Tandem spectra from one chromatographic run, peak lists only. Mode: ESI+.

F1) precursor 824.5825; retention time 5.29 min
{824.574, 100.0} / {806.563, 14.6} / {641.515, 11.2} / {765.498, 8.7} / {184.073, 5.6} / {641.461, 3.9} / {766.538, 3.3} / {765.443, 2.5} / {726.510, 0.9} / {723.551, 0.9} / {624.505, 0.6} / {765.560, 0.6}

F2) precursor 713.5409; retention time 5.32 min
{184.072, 100.0} / {704.528, 77.2} / {705.529, 62.9} / {699.554, 12.9} / {700.540, 11.9} / {654.401, 8.8} / {641.491, 8.1} / {517.479, 7.0} / {700.517, 6.4} / {700.562, 6.0} / {640.476, 6.0} / {667.438, 5.9} / {699.520, 5.1} / {185.079, 4.5} / {699.534, 4.2} / {706.522, 4.1} / {516.500, 4.1} / {654.487, 3.3} / {543.432, 3.0} / {146.976, 2.8} / {679.535, 2.7} / {640.451, 2.6} / {529.504, 2.4}

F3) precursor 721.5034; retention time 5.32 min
{184.073, 100.0} / {549.491, 90.2} / {721.510, 51.8} / {716.525, 33.5} / {704.530, 26.4} / {704.514, 20.4} / {679.440, 18.8} / {699.538, 16.5} / {618.423, 12.0} / {663.530, 9.9} / {185.072, 9.2} / {101.108, 5.8}

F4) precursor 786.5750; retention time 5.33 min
{728.525, 100.0} / {786.574, 58.8} / {184.073, 15.8} / {645.545, 6.5} / {601.514, 4.9} / {627.530, 2.3}

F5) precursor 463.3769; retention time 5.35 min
{463.375, 100.0} / {445.363, 72.3} / {177.093, 22.4} / {403.362, 21.6} / {399.365, 18.8} / {338.339, 18.0} / {338.352, 12.4} / {427.349, 11.1} / {181.089, 7.2} / {445.391, 5.7} / {380.236, 5.2} / {149.059, 4.9} / {147.066, 4.9} / {121.106, 3.0}

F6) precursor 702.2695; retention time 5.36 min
{184.073, 100.0} / {699.540, 19.7} / {185.076, 11.2} / {677.563, 9.8} / {640.469, 4.0} / {700.564, 2.6} / {516.477, 2.5} / {684.557, 2.0} / {125.000, 2.0}

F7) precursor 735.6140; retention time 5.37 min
{677.560, 100.0} / {184.073, 25.0} / {550.492, 15.1} / {340.293, 3.9} / {339.289, 3.4} / {549.490, 2.0}

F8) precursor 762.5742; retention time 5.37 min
{704.524, 100.0} / {762.576, 27.0} / {184.073, 14.4}

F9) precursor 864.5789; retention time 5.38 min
{365.304, 100.0} / {864.583, 78.6} / {385.274, 67.6} / {847.544, 38.9} / {363.292, 17.9} / {587.497, 12.4} / {829.537, 9.7} / {675.531, 8.2} / {806.568, 7.4} / {387.285, 6.5} / {806.534, 3.7} / {829.574, 3.6} / {846.571, 3.3} / {787.484, 3.1} / {811.514, 3.0} / {184.075, 2.1}

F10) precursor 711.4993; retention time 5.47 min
{652.469, 100.0} / {528.476, 55.7} / {709.270, 2.3}

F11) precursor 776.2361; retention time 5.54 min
{776.236, 100.0} / {371.102, 29.8} / {355.071, 25.4} / {730.541, 23.7} / {717.444, 18.0} / {184.072, 17.5} / {445.121, 15.4} / {429.091, 13.2} / {281.050, 12.3} / {593.456, 12.3} / {503.105, 11.6} / {718.530, 10.4} / {341.015, 9.7} / {741.202, 9.2} / {718.563, 8.6} / {297.080, 6.6} / {266.997, 6.4} / {223.063, 5.4} / {519.151, 4.8} / {731.542, 3.9} / {593.435, 3.8} / {571.480, 3.3} / {389.121, 2.2} / {415.036, 2.0} / {147.066, 1.8} / {752.514, 1.6} / {741.158, 1.6} / {730.481, 1.3} / {445.150, 1.2} / {149.046, 1.1} / {146.984, 1.1} / {503.131, 1.0} / {774.060, 1.0} / {754.589, 1.0}

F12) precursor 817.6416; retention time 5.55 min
{730.537, 100.0} / {800.551, 36.2} / {339.290, 34.5} / {340.293, 30.2} / {364.291, 29.3} / {363.289, 27.0} / {219.174, 20.2} / {744.459, 19.6} / {184.073, 13.0} / {782.541, 6.5} / {308.123, 6.2} / {688.403, 5.3} / {628.537, 4.9} / {526.289, 3.9} / {365.310, 3.3} / {364.187, 3.1} / {470.226, 2.7} / {576.265, 2.5} / {366.316, 2.5}

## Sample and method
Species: Homo sapiens
Material: cells
Treatment: BSA-oleic acid
Dose: 200 uM
Time: 24 hours
Genotype: TM6SF2 E167K overexpression
Medium: delipidated serum DMEM
Method: positive mode QTOF
Strain: HuH-7_Lok
Project: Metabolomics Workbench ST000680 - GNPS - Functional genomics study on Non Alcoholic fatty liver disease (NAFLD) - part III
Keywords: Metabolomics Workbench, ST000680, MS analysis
